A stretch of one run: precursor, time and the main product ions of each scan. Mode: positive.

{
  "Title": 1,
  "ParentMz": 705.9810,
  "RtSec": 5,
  "peak_list": [[582.016, 8], [602.024, 38], [622.029, 5], [644.011, 100], [645.020, 11], [705.980, 35]]
}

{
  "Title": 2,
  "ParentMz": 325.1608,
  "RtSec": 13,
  "peak_list": [[80.948, 5], [120.003, 21], [128.071, 10], [134.018, 15], [150.012, 4], [159.051, 9], [160.982, 5], [163.106, 4], [169.987, 7], [177.061, 8], [178.010, 9], [178.059, 8], [180.069, 3], [180.895, 3], [191.039, 24], [191.077, 100], [197.103, 5], [199.991, 45], [200.040, 37], [201.044, 5], [219.085, 43], [235.054, 4], [257.948, 4], [259.967, 4]]
}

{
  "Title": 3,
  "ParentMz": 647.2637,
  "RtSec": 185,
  "peak_list": [[115.089, 5], [138.055, 6], [147.077, 11], [157.098, 9], [167.081, 6], [173.129, 23], [184.107, 5], [185.093, 11], [199.072, 4], [201.123, 27], [202.128, 5], [212.103, 44], [213.103, 5], [230.114, 6], [244.090, 14], [261.119, 34], [313.151, 4], [324.118, 6], [341.146, 31], [342.152, 6], [358.172, 100], [359.175, 20], [360.177, 5], [427.196, 5], [428.178, 6], [445.205, 30], [446.206, 7], [645.321, 17]]
}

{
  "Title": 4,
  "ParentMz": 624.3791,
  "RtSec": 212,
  "peak_list": [[203.103, 5], [300.156, 11], [397.208, 20], [398.211, 4], [475.994, 3], [477.989, 5], [540.006, 13], [558.016, 4], [622.028, 100]]
}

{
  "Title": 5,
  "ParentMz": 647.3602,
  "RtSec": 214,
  "peak_list": [[185.163, 6], [187.144, 75], [188.147, 11], [201.124, 25], [205.119, 14], [211.109, 6], [215.140, 100], [216.143, 14], [229.119, 61], [230.121, 6], [254.151, 8], [269.188, 6], [296.195, 6], [314.207, 30], [315.211, 6], [325.186, 8], [328.189, 10], [330.165, 7], [334.162, 8], [343.200, 6], [344.181, 6], [425.242, 7], [443.249, 52], [444.252, 17], [514.320, 6], [542.316, 12], [543.318, 6], [647.361, 5]]
}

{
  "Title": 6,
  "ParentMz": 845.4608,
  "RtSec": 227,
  "peak_list": [[171.114, 12], [181.098, 9], [199.108, 27], [215.140, 14], [229.118, 16], [282.146, 23], [294.182, 10], [300.156, 37], [312.194, 26], [377.219, 8], [385.248, 20], [395.229, 34], [411.260, 14], [413.241, 73], [414.243, 17], [484.311, 18], [494.296, 17], [495.301, 8], [512.307, 57], [513.308, 21], [540.299, 10], [623.344, 15], [641.350, 67], [642.355, 26], [712.424, 8], [740.420, 47], [741.421, 21], [845.460, 100]]
}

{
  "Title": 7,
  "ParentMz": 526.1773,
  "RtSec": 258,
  "peak_list": [[196.944, 5], [351.165, 7], [369.171, 4], [387.181, 11], [405.194, 4], [406.209, 4], [423.204, 6], [443.141, 4], [467.141, 6], [485.152, 57], [486.152, 14], [487.149, 3], [503.163, 100], [504.166, 25], [505.165, 9], [521.171, 6]]
}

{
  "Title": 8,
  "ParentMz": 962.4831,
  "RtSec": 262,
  "peak_list": [[227.102, 15], [342.132, 79], [413.201, 26], [429.162, 31], [441.198, 38], [442.201, 14], [518.225, 14], [526.291, 15], [528.231, 15], [554.284, 23], [587.242, 12], [615.240, 31], [633.249, 18], [671.361, 58], [672.358, 21], [704.332, 14], [714.311, 44], [715.317, 16], [732.320, 97], [733.324, 42], [758.394, 17], [817.410, 12], [827.388, 22], [845.405, 62], [846.409, 42], [847.403, 12], [944.478, 13], [962.481, 100]]
}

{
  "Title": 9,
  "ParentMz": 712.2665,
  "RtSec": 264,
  "peak_list": [[409.236, 3], [532.206, 2], [534.252, 6], [535.255, 2], [550.215, 52], [551.218, 14], [552.218, 5], [553.216, 2], [568.226, 8], [569.230, 3], [712.267, 100]]
}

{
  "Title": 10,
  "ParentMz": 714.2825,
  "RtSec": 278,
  "peak_list": [[120.082, 1], [130.084, 1], [221.129, 1], [235.106, 1], [411.252, 2], [412.255, 1], [518.249, 1], [522.221, 1], [534.222, 1], [536.266, 4], [537.265, 1], [552.232, 7], [553.234, 2], [554.232, 1], [573.305, 2], [574.301, 1], [698.320, 5], [699.319, 1], [714.283, 100]]
}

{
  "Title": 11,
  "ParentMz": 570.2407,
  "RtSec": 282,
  "peak_list": [[86.097, 4], [126.024, 4], [184.078, 6], [225.124, 4], [283.085, 4], [337.248, 4], [536.241, 5], [552.229, 32], [553.226, 7], [554.238, 7], [568.233, 11], [570.239, 100]]
}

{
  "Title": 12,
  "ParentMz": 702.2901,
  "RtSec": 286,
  "peak_list": [[347.096, 11], [413.269, 6], [502.260, 6], [520.224, 7], [520.263, 9], [521.260, 6], [523.126, 9], [538.278, 20], [540.287, 6], [682.281, 5], [696.294, 6], [699.297, 43], [699.808, 38], [700.263, 14], [700.309, 19], [702.287, 100]]
}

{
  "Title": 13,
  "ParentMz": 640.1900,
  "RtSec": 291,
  "peak_list": [[86.095, 2], [205.101, 2], [215.180, 2], [464.285, 4], [465.285, 3], [467.154, 4], [486.264, 2], [502.227, 7], [503.239, 2], [504.225, 2], [505.281, 2], [520.238, 8], [521.241, 6], [522.243, 4], [526.258, 26], [527.261, 5], [528.263, 5], [538.251, 15], [539.256, 4], [540.255, 4], [542.256, 2], [544.270, 7], [545.264, 2], [554.250, 3], [560.232, 2], [622.184, 9], [640.189, 100]]
}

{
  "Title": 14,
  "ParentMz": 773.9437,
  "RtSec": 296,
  "peak_list": [[126.022, 4], [208.065, 3], [227.143, 4], [319.243, 7], [337.253, 25], [338.257, 7], [462.267, 100], [463.270, 31], [464.268, 9], [480.277, 26], [481.280, 8], [498.287, 13], [499.292, 4], [516.298, 4]]
}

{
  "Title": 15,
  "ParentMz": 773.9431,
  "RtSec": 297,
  "peak_list": [[126.022, 4], [208.065, 3], [227.143, 4], [319.242, 7], [337.253, 27], [338.256, 7], [462.267, 100], [463.271, 31], [464.268, 10], [480.278, 26], [481.281, 8], [498.288, 11], [499.291, 4]]
}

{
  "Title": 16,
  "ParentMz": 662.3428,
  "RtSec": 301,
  "peak_list": [[126.022, 8], [208.064, 6], [227.179, 3], [241.196, 3], [319.243, 4], [337.253, 20], [338.257, 5], [355.264, 3], [462.267, 100], [463.271, 31], [464.268, 9], [480.278, 22], [481.281, 7]]
}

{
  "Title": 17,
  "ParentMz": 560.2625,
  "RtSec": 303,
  "peak_list": [[99.986, 2], [126.020, 2], [144.103, 2], [148.004, 27], [149.005, 3], [290.212, 8], [291.206, 2], [337.258, 3], [374.230, 6], [375.213, 6], [398.201, 11], [399.197, 2], [430.224, 5], [464.298, 3], [500.230, 9], [501.238, 6], [504.205, 3], [506.233, 5], [507.242, 2], [515.236, 3], [524.238, 2], [554.242, 2], [557.247, 4], [558.241, 10], [560.262, 100]]
}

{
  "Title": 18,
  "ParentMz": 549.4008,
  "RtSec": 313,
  "peak_list": [[126.025, 6], [184.074, 4], [295.205, 4], [358.083, 4], [426.330, 5], [547.348, 6], [549.401, 100]]
}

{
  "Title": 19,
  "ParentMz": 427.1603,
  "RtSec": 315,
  "peak_list": [[121.099, 4], [139.040, 4], [153.056, 4], [205.125, 3], [209.117, 100], [210.120, 18], [211.120, 4], [211.148, 3], [247.131, 4], [251.126, 5], [275.126, 5], [349.128, 5], [355.263, 4], [367.140, 11], [398.141, 3]]
}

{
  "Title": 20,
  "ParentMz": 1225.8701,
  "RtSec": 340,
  "peak_list": [[355.264, 61], [356.267, 15], [373.275, 100], [374.278, 26], [375.281, 4], [391.282, 4], [799.575, 5], [817.582, 20], [818.581, 10]]
}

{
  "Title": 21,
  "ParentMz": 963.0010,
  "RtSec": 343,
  "peak_list": [[85.028, 11], [129.054, 21], [141.022, 11], [147.066, 11], [175.147, 7], [203.179, 9], [357.279, 8], [397.280, 11], [405.356, 7], [423.363, 28], [424.368, 11], [427.123, 6], [441.371, 14], [445.136, 12], [481.098, 6], [489.130, 7], [491.246, 11], [491.746, 6], [492.254, 8], [500.244, 20], [500.739, 10], [507.135, 100], [508.133, 10], [523.099, 6], [720.424, 7], [816.444, 7], [835.399, 7], [853.434, 12]]
}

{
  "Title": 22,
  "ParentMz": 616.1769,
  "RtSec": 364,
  "peak_list": [[475.996, 1], [477.981, 3], [498.152, 3], [540.008, 4], [555.167, 3], [557.165, 41], [558.020, 2], [558.167, 13], [559.166, 3], [614.186, 9], [616.177, 100]]
}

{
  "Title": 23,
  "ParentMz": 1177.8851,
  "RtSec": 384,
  "peak_list": [[339.269, 7], [357.279, 100], [358.283, 28], [359.286, 4], [375.290, 17], [376.293, 4], [785.592, 13], [786.594, 7]]
}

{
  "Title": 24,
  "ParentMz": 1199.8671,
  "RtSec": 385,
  "peak_list": [[413.267, 28], [414.270, 7], [415.283, 100], [416.285, 25], [433.295, 15], [434.296, 4], [439.358, 6], [807.577, 9], [808.572, 5], [815.387, 4]]
}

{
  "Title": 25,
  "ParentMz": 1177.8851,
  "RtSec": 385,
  "peak_list": [[195.141, 4], [339.268, 4], [355.263, 5], [357.279, 100], [358.285, 38], [359.283, 4], [373.270, 6], [375.293, 17], [376.293, 5], [439.356, 7], [785.593, 11], [786.593, 5], [787.437, 4]]
}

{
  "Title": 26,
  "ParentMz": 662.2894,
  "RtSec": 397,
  "peak_list": [[190.085, 5], [205.096, 4], [207.114, 3], [255.114, 10], [300.148, 6], [313.156, 100], [314.159, 19], [315.135, 9], [329.149, 4], [331.131, 4], [341.151, 8], [383.164, 3], [427.186, 3], [455.181, 11], [456.185, 5], [457.194, 12], [529.245, 3], [662.288, 13]]
}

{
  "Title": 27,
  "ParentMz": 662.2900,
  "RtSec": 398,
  "peak_list": [[190.087, 4], [255.113, 12], [281.130, 3], [283.108, 4], [299.100, 3], [299.136, 5], [300.147, 5], [313.155, 100], [314.160, 24], [315.138, 9], [323.146, 3], [329.149, 5], [340.140, 4], [341.152, 7], [343.163, 3], [423.153, 4], [427.185, 5], [455.181, 16], [456.180, 4], [457.200, 12], [529.243, 4], [662.291, 15]]
}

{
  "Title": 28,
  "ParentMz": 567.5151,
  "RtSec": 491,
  "peak_list": [[95.084, 11], [117.040, 10], [121.101, 11], [127.092, 5], [131.089, 7], [147.088, 7], [184.889, 6], [295.284, 5], [298.254, 8], [315.240, 10], [411.345, 18], [549.507, 20], [550.514, 9], [564.266, 10], [567.518, 100]]
}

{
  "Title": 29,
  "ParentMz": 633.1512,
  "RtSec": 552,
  "peak_list": [[223.060, 2], [224.062, 2], [225.063, 3], [285.003, 2], [287.008, 3], [299.062, 2], [301.057, 2], [355.071, 4], [356.069, 3], [357.069, 4], [358.065, 2], [360.029, 2], [373.097, 2], [633.149, 100]]
}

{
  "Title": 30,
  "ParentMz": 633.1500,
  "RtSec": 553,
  "peak_list": [[167.054, 1], [223.063, 5], [224.068, 3], [225.045, 4], [226.042, 2], [227.038, 2], [267.005, 1], [268.000, 2], [268.998, 2], [281.050, 2], [283.058, 1], [285.011, 3], [286.011, 2], [287.010, 4], [288.005, 1], [299.065, 3], [300.061, 2], [301.059, 3], [302.057, 1], [355.071, 5], [356.070, 7], [357.070, 8], [358.070, 2], [361.030, 2], [372.100, 1], [373.103, 2], [633.150, 100]]
}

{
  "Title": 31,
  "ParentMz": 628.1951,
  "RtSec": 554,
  "peak_list": [[73.047, 14], [149.046, 7], [167.056, 7], [207.034, 10], [223.063, 79], [224.062, 15], [225.045, 33], [226.044, 9], [266.999, 14], [281.054, 31], [285.011, 46], [287.006, 12], [299.063, 45], [300.061, 17], [301.061, 7], [341.022, 16], [342.022, 8], [355.071, 100], [356.072, 49], [357.068, 31], [358.067, 9], [359.030, 19], [360.024, 8], [361.034, 8], [371.098, 25], [372.101, 12], [373.094, 8], [429.090, 11]]
}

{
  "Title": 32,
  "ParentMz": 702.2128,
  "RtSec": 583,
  "peak_list": [[73.047, 6], [167.054, 7], [207.030, 10], [223.063, 29], [224.064, 14], [225.044, 25], [266.997, 11], [281.053, 24], [282.055, 6], [285.009, 23], [297.078, 10], [299.062, 38], [300.064, 14], [301.054, 13], [341.019, 14], [342.020, 10], [355.071, 100], [356.073, 39], [357.067, 26], [358.068, 9], [359.031, 42], [360.033, 15], [371.100, 21], [372.108, 7], [429.092, 18], [430.094, 8], [446.124, 8], [463.028, 10]]
}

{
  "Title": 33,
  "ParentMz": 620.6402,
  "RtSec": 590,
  "peak_list": [[125.991, 5], [269.939, 4], [274.933, 3], [287.948, 4], [289.945, 6], [290.928, 6], [292.927, 4], [309.953, 4], [311.949, 4], [331.953, 12], [349.963, 3], [351.960, 11], [352.942, 4], [353.956, 4], [371.973, 3], [393.970, 21], [395.965, 5], [413.979, 14], [415.971, 14], [455.987, 20], [457.986, 6], [475.994, 20], [477.989, 37], [478.989, 4], [496.001, 3], [540.007, 100], [541.008, 9], [558.018, 34]]
}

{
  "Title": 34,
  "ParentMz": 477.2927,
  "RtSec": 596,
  "peak_list": [[91.053, 4], [137.010, 5], [147.117, 6], [171.014, 10], [177.007, 3], [251.046, 5], [253.043, 100], [254.046, 16], [271.051, 8], [272.059, 4], [307.108, 8], [309.105, 69], [310.111, 13], [327.118, 3], [363.165, 5], [365.167, 34], [366.169, 6], [461.266, 6]]
}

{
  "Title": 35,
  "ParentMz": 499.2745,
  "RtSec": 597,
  "peak_list": [[171.013, 10], [284.812, 5], [497.281, 7], [499.276, 100]]
}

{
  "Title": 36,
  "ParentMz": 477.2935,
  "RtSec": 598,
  "peak_list": [[119.087, 4], [137.008, 9], [147.117, 7], [153.000, 6], [155.017, 4], [171.012, 6], [251.046, 5], [253.043, 100], [254.045, 12], [307.109, 5], [309.107, 53], [310.108, 8], [363.177, 7], [365.168, 36], [366.171, 7], [367.166, 4], [461.268, 4]]
}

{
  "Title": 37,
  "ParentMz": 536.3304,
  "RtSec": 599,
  "peak_list": [[253.044, 54], [254.045, 10], [256.267, 5], [281.294, 22], [282.281, 100], [283.283, 24], [284.288, 4], [299.308, 23], [300.314, 3], [309.107, 92], [310.108, 17], [318.796, 4], [327.114, 5], [328.121, 4], [365.169, 96], [366.170, 16], [367.174, 6], [381.789, 3], [383.179, 4], [408.796, 4], [421.231, 11], [499.272, 20]]
}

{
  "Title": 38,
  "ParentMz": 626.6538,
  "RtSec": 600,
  "peak_list": [[184.887, 4], [190.903, 8], [269.938, 3], [290.933, 3], [291.938, 4], [332.955, 6], [336.947, 4], [352.965, 4], [392.993, 3], [393.968, 6], [394.984, 4], [413.969, 6], [414.989, 6], [456.992, 5], [476.989, 4], [478.002, 4], [478.991, 11], [480.003, 5], [540.004, 4], [541.007, 18], [542.017, 5], [560.021, 8], [622.042, 5], [623.034, 100], [624.032, 89], [625.032, 10]]
}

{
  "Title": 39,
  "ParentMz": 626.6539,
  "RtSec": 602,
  "peak_list": [[190.903, 8], [284.813, 4], [353.962, 3], [394.966, 4], [415.981, 4], [456.998, 3], [476.995, 6], [478.996, 5], [540.007, 4], [541.004, 14], [542.021, 3], [559.017, 8], [560.024, 3], [622.033, 6], [623.032, 100], [624.034, 56], [625.039, 15]]
}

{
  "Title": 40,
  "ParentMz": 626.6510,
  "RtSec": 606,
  "peak_list": [[190.905, 5], [289.949, 4], [291.939, 4], [312.945, 4], [331.956, 4], [333.955, 3], [351.958, 5], [393.977, 5], [394.973, 6], [455.988, 4], [476.993, 9], [477.995, 4], [478.996, 8], [540.006, 6], [541.007, 13], [542.015, 6], [559.014, 4], [622.029, 4], [623.030, 100], [624.033, 69], [625.029, 9]]
}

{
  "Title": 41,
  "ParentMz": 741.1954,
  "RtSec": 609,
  "peak_list": [[73.047, 12], [147.065, 23], [149.046, 38], [150.046, 7], [167.055, 26], [221.085, 23], [225.043, 29], [239.095, 35], [281.051, 51], [282.052, 15], [283.050, 10], [285.008, 13], [299.062, 100], [300.063, 29], [301.060, 15], [326.965, 11], [341.018, 37], [342.018, 12], [344.976, 19], [355.069, 18], [359.029, 56], [360.031, 20], [361.027, 7], [415.038, 26], [416.040, 10], [417.033, 7], [429.092, 9], [430.090, 9]]
}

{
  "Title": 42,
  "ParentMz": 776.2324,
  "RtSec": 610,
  "peak_list": [[73.047, 8], [149.045, 11], [167.057, 7], [223.064, 27], [224.065, 8], [225.045, 11], [266.999, 12], [281.051, 24], [285.011, 20], [297.082, 6], [299.062, 35], [300.062, 14], [301.062, 5], [341.020, 14], [355.071, 100], [356.070, 42], [357.068, 19], [359.029, 33], [360.027, 12], [361.029, 8], [371.103, 33], [372.100, 7], [373.094, 7], [415.035, 6], [429.090, 26], [430.087, 10], [445.117, 8], [446.121, 6]]
}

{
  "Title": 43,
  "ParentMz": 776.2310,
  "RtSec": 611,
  "peak_list": [[147.064, 6], [149.046, 8], [223.064, 34], [225.044, 21], [239.097, 5], [266.999, 14], [281.050, 23], [283.045, 5], [285.011, 22], [287.012, 5], [297.081, 8], [299.062, 48], [300.061, 7], [301.060, 10], [341.017, 14], [342.013, 5], [355.070, 100], [356.071, 36], [357.070, 20], [359.026, 38], [360.026, 15], [361.024, 7], [371.101, 24], [372.104, 13], [373.088, 6], [429.089, 19], [430.094, 14], [445.115, 7]]
}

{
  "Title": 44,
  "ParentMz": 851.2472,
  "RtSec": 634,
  "peak_list": [[223.064, 27], [224.063, 5], [225.046, 5], [267.003, 5], [281.050, 10], [285.010, 20], [286.017, 5], [297.084, 8], [299.063, 27], [300.061, 8], [301.059, 5], [341.018, 16], [342.016, 6], [355.070, 100], [356.072, 46], [357.069, 16], [359.028, 29], [360.028, 8], [361.024, 10], [371.102, 39], [372.104, 21], [373.096, 11], [415.035, 6], [429.089, 24], [430.089, 14], [431.089, 8], [445.117, 14], [446.125, 5]]
}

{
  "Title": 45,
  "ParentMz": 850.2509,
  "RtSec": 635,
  "peak_list": [[73.046, 5], [149.046, 6], [167.055, 6], [223.064, 26], [224.065, 5], [225.045, 9], [267.000, 6], [281.052, 18], [285.010, 18], [297.083, 10], [299.061, 31], [300.062, 10], [341.021, 17], [342.023, 6], [343.010, 5], [355.069, 100], [356.071, 41], [357.068, 21], [359.030, 27], [360.029, 8], [371.102, 45], [372.102, 11], [373.096, 9], [429.090, 21], [430.090, 8], [431.091, 7], [445.120, 11], [446.122, 5]]
}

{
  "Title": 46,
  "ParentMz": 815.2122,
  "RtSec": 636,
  "peak_list": [[73.047, 6], [147.065, 8], [149.045, 15], [150.045, 4], [167.056, 10], [221.084, 13], [225.045, 8], [239.096, 28], [267.002, 5], [281.051, 20], [282.050, 6], [283.053, 4], [285.010, 19], [287.009, 7], [299.061, 38], [300.058, 8], [301.060, 5], [341.020, 8], [344.977, 8], [355.070, 100], [356.069, 18], [357.068, 14], [359.031, 20], [360.030, 4], [400.983, 5], [415.036, 11], [429.087, 8], [503.111, 4]]
}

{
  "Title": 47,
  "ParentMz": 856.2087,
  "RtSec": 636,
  "peak_list": [[73.048, 8], [147.068, 10], [149.046, 8], [223.069, 23], [224.063, 12], [225.044, 12], [267.001, 7], [282.060, 9], [285.010, 17], [299.064, 13], [300.068, 12], [301.057, 14], [355.069, 74], [356.072, 45], [357.068, 53], [358.070, 30], [359.030, 17], [361.025, 16], [362.024, 7], [371.100, 12], [372.103, 10], [373.107, 9], [374.098, 7], [430.092, 9], [431.094, 11], [432.079, 10], [447.112, 7], [856.208, 100]]
}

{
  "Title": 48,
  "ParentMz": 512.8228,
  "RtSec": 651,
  "peak_list": [[85.101, 4], [121.015, 7], [221.104, 5], [226.216, 14], [227.220, 8], [253.264, 11], [254.249, 100], [255.255, 30], [271.273, 5], [272.276, 9], [281.296, 13], [282.281, 98], [283.282, 44], [299.303, 8], [300.308, 6], [310.313, 12], [311.318, 5], [318.792, 19], [363.789, 17], [381.803, 12], [382.796, 4], [391.306, 5], [408.785, 7], [424.804, 4], [426.799, 11], [427.805, 4], [453.784, 5], [489.792, 4]]
}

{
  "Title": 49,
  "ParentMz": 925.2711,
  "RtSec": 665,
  "peak_list": [[149.046, 7], [223.063, 19], [225.043, 6], [267.001, 5], [281.052, 13], [285.011, 14], [297.083, 7], [299.062, 27], [300.065, 8], [301.057, 5], [341.017, 14], [343.017, 5], [355.071, 100], [356.071, 27], [357.068, 19], [359.030, 27], [360.030, 9], [361.024, 6], [371.101, 33], [372.104, 14], [373.096, 9], [429.088, 33], [430.088, 7], [431.087, 9], [445.121, 10], [446.123, 5], [922.008, 28], [923.014, 8]]
}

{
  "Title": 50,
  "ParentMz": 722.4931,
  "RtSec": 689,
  "peak_list": [[439.205, 5], [495.265, 42], [496.272, 15], [551.330, 40], [552.331, 17], [553.332, 5], [607.393, 32], [608.394, 15], [663.454, 25], [664.455, 14], [665.456, 3], [685.438, 100], [686.444, 30]]
}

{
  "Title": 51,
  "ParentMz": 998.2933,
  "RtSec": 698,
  "peak_list": [[73.045, 6], [221.085, 10], [223.065, 18], [225.041, 6], [266.999, 9], [281.052, 18], [283.049, 5], [285.011, 22], [297.081, 14], [299.061, 28], [300.058, 6], [341.023, 16], [342.019, 6], [355.072, 100], [356.070, 29], [357.066, 26], [358.067, 5], [359.028, 22], [361.028, 6], [371.105, 59], [372.102, 16], [429.089, 38], [430.087, 15], [431.082, 16], [445.116, 18], [446.125, 9], [503.096, 9], [504.107, 5]]
}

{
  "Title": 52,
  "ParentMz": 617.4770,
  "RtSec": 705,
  "peak_list": [[115.963, 5], [245.938, 3], [274.932, 3], [287.945, 4], [290.928, 4], [311.952, 5], [331.957, 5], [351.962, 7], [352.949, 3], [391.972, 4], [393.970, 20], [413.975, 8], [415.973, 7], [416.954, 3], [455.987, 10], [457.982, 6], [475.992, 19], [477.988, 29], [540.007, 63], [558.019, 24], [559.518, 100], [560.519, 42], [561.529, 6], [562.526, 4], [615.583, 16]]
}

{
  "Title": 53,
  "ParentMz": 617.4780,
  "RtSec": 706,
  "peak_list": [[115.963, 5], [117.961, 4], [250.790, 4], [267.933, 4], [269.941, 9], [291.940, 8], [292.916, 4], [309.950, 3], [349.967, 4], [351.954, 4], [353.952, 5], [393.973, 15], [395.969, 5], [413.982, 12], [415.975, 13], [416.978, 4], [455.991, 9], [476.000, 12], [477.991, 18], [493.999, 3], [540.004, 58], [558.016, 21], [559.517, 100], [560.521, 49], [561.525, 8], [602.019, 4], [615.584, 19]]
}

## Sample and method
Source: Acinonyx jubatus
Mass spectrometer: maXis
Material: feces
Health: healthy
Treatment: diet change to new meat diet
Method: C18 positive ESI maXis
Dataset: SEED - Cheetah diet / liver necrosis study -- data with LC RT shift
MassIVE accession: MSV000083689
